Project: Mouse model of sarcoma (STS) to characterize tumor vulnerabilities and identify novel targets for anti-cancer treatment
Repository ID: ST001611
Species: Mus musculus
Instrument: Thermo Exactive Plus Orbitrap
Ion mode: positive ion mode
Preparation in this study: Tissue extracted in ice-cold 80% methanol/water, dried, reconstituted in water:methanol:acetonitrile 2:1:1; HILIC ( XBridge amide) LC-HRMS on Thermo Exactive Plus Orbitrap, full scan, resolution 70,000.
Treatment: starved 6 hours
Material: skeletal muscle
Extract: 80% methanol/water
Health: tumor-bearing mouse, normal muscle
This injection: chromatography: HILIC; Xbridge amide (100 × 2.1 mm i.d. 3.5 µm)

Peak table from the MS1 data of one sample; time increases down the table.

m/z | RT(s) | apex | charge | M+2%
79.021 | 254 | 1.1e5 | - | -
264.232 | 254 | 9.9e4 | - | -
759.564 | 254 | 6.2e4 | - | -
371.167 | 254 | 4.9e4 | - | -
718.535 | 254 | 4.7e4 | 1 | -
822.601 | 254 | 4.6e4 | 1 | -
184.170 | 254 | 4.1e4 | - | -
841.559 | 254 | 3.3e4 | - | -
560.406 | 254 | 2.9e4 | - | -
555.365 | 254 | 2.7e4 | - | -
92.509 | 254 | 2.6e4 | - | -
231.145 | 254 | 2.4e4 | - | -
171.138 | 254 | 2.4e4 | - | -
339.141 | 254 | 2.2e4 | - | -
269.101 | 254 | 2.1e4 | - | -
332.243 | 256 | 4.3e5 | 1 | -
806.601 | 256 | 3.3e5 | - | -
115.063 | 256 | 2.8e5 | - | -
89.728 | 256 | 2.6e5 | - | -
744.555 | 256 | 1.4e5 | 1 | -
219.175 | 256 | 1.1e5 | 1 | -
278.186 | 256 | 5.2e4 | - | -
226.082 | 256 | 5.1e4 | - | -
258.109 | 256 | 2.3e4 | - | -
776.231 | 256 | 2.1e4 | - | -
114.062 | 257 | 1.8e5 | - | -
386.260 | 257 | 2.1e4 | - | -
164.057 | 257 | 2.0e4 | - | -
88.076 | 258 | 4.5e5 | - | -
153.041 | 258 | 1.3e5 | - | -
115.073 | 258 | 2.5e4 | - | -
844.525 | 260 | 2.1e5 | - | -
209.105 | 260 | 7.8e4 | - | -
112.896 | 260 | 7.1e4 | - | -
136.940 | 260 | 6.0e4 | - | -
237.137 | 260 | 5.9e4 | - | -
282.191 | 260 | 4.5e4 | - | -
185.115 | 260 | 4.0e4 | - | -
633.395 | 260 | 3.8e4 | - | -
366.152 | 260 | 3.5e4 | - | -
267.100 | 260 | 3.2e4 | - | -
301.178 | 260 | 2.7e4 | - | -
194.135 | 260 | 2.5e4 | - | -
218.944 | 260 | 2.4e4 | - | -
169.134 | 260 | 2.3e4 | - | -
166.951 | 260 | 2.1e4 | - | -
806.630 | 261 | 3.6e5 | 1 | -
806.647 | 261 | 3.1e5 | - | -
807.603 | 261 | 2.4e5 | - | -
74.097 | 261 | 1.9e5 | - | -
130.086 | 261 | 1.6e5 | - | -
806.670 | 261 | 1.2e5 | - | -
504.348 | 261 | 5.2e4 | - | -
808.655 | 261 | 4.7e4 | - | -
336.902 | 261 | 4.4e4 | - | -
242.284 | 261 | 3.2e4 | - | -
639.441 | 261 | 2.0e4 | - | -
166.073 | 262 | 3.4e5 | 1 | -
111.092 | 262 | 1.9e5 | - | -
356.280 | 262 | 4.7e4 | - | -
506.353 | 262 | 3.2e4 | - | -
746.563 | 262 | 2.4e4 | - | -
806.312 | 262 | 2.1e4 | - | -
429.254 | 264 | 1.3e5 | 1 | -
468.338 | 264 | 2.6e4 | - | -
435.167 | 265 | 4.8e4 | - | -
846.523 | 265 | 4.6e4 | - | -
437.166 | 265 | 2.4e4 | - | -
466.322 | 266 | 2.6e5 | 1 | -
74.097 | 266 | 1.8e5 | - | -
92.509 | 266 | 3.5e4 | - | -
220.138 | 266 | 2.1e4 | - | -
306.291 | 268 | 3.3e5 | 1 | -
304.300 | 268 | 8.2e4 | - | -
447.265 | 268 | 2.4e4 | - | -
460.275 | 268 | 2.1e4 | - | -
247.058 | 269 | 1.2e5 | - | -
159.051 | 269 | 7.7e4 | - | -
206.154 | 269 | 6.1e4 | 1 | -
571.380 | 269 | 4.6e4 | - | -
220.133 | 269 | 3.6e4 | - | -
381.327 | 269 | 3.5e4 | - | -
98.984 | 270 | 1.1e5 | - | -
136.940 | 270 | 5.9e4 | - | -
186.996 | 270 | 4.0e4 | - | -
116.046 | 270 | 2.9e4 | - | -
123.989 | 270 | 2.9e4 | - | -
360.326 | 270 | 2.5e4 | - | -
86.096 | 272 | 3.8e5 | - | -
89.841 | 272 | 2.6e5 | - | -
86.951 | 272 | 2.2e5 | - | -
123.055 | 272 | 2.0e5 | - | -
807.650 | 272 | 1.8e5 | - | -
126.066 | 272 | 1.3e5 | - | -
807.493 | 272 | 1.2e5 | - | -
201.641 | 272 | 9.8e4 | 2 | -
388.275 | 272 | 9.6e4 | 1 | -
141.999 | 272 | 7.7e4 | - | -
374.211 | 272 | 6.9e4 | - | -
86.950 | 272 | 4.6e4 | - | -
